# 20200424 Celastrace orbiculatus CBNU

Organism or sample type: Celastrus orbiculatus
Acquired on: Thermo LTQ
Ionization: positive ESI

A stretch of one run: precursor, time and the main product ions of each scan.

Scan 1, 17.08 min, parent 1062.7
'449.3','0.02'
'639.6','0.03'
'657.5','0.12'
'959.7','0.13'
'977.7','1.00'
'995.7','0.22'
'1044.7','0.82'

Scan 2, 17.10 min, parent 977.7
'497.4','0.08'
'577.6','0.10'
'595.8','0.07'
'603.5','0.23'
'621.6','0.49'
'639.5','1.00'
'657.6','0.17'
'923.8','0.09'
'941.8','0.28'
'959.8','0.81'

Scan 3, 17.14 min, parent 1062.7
'461.4','0.03'
'639.5','0.04'
'657.5','0.13'
'941.8','0.02'
'959.7','0.15'
'977.2','0.10'
'977.8','1.00'
'995.0','0.02'
'995.6','0.24'
'1044.7','0.85'

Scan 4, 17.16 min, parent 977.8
'577.6','0.08'
'585.5','0.08'
'595.6','0.12'
'603.5','0.28'
'621.5','0.73'
'639.6','1.00'
'657.6','0.18'
'923.9','0.08'
'941.8','0.33'
'959.7','0.89'

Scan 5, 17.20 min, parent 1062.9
'461.5','0.02'
'639.6','0.04'
'657.6','0.11'
'941.8','0.03'
'959.6','0.15'
'977.7','1.00'
'995.7','0.22'
'1044.6','0.81'

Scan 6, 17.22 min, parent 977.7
'497.4','0.09'
'577.5','0.10'
'595.6','0.10'
'603.6','0.22'
'621.6','0.67'
'639.5','1.00'
'657.5','0.25'
'923.8','0.13'
'941.8','0.32'
'959.8','0.88'

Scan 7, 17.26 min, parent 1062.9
'461.5','0.03'
'639.6','0.04'
'657.6','0.12'
'941.6','0.03'
'959.8','0.15'
'977.7','1.00'
'995.6','0.24'
'1044.8','0.83'

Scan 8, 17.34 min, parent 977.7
'497.5','0.10'
'577.5','0.11'
'595.5','0.08'
'603.5','0.20'
'621.6','0.60'
'639.5','1.00'
'657.6','0.19'
'923.9','0.13'
'941.8','0.33'
'959.8','0.91'

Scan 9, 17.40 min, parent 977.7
'497.4','0.07'
'559.7','0.07'
'577.5','0.10'
'595.6','0.09'
'603.5','0.21'
'621.5','0.46'
'639.5','1.00'
'657.6','0.20'
'941.7','0.19'
'959.8','0.84'

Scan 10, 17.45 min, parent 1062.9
'449.4','0.02'
'461.5','0.03'
'639.5','0.04'
'657.6','0.12'
'941.7','0.03'
'959.7','0.13'
'977.7','1.00'
'995.6','0.23'
'1044.7','0.79'

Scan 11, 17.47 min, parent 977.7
'453.5','0.08'
'577.6','0.10'
'603.6','0.25'
'621.6','0.54'
'639.6','1.00'
'657.6','0.17'
'707.6','0.09'
'923.7','0.11'
'941.6','0.27'
'959.7','0.75'

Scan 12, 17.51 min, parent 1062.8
'461.4','0.03'
'639.6','0.04'
'657.6','0.10'
'959.7','0.13'
'977.7','1.00'
'995.7','0.22'
'1044.7','0.78'
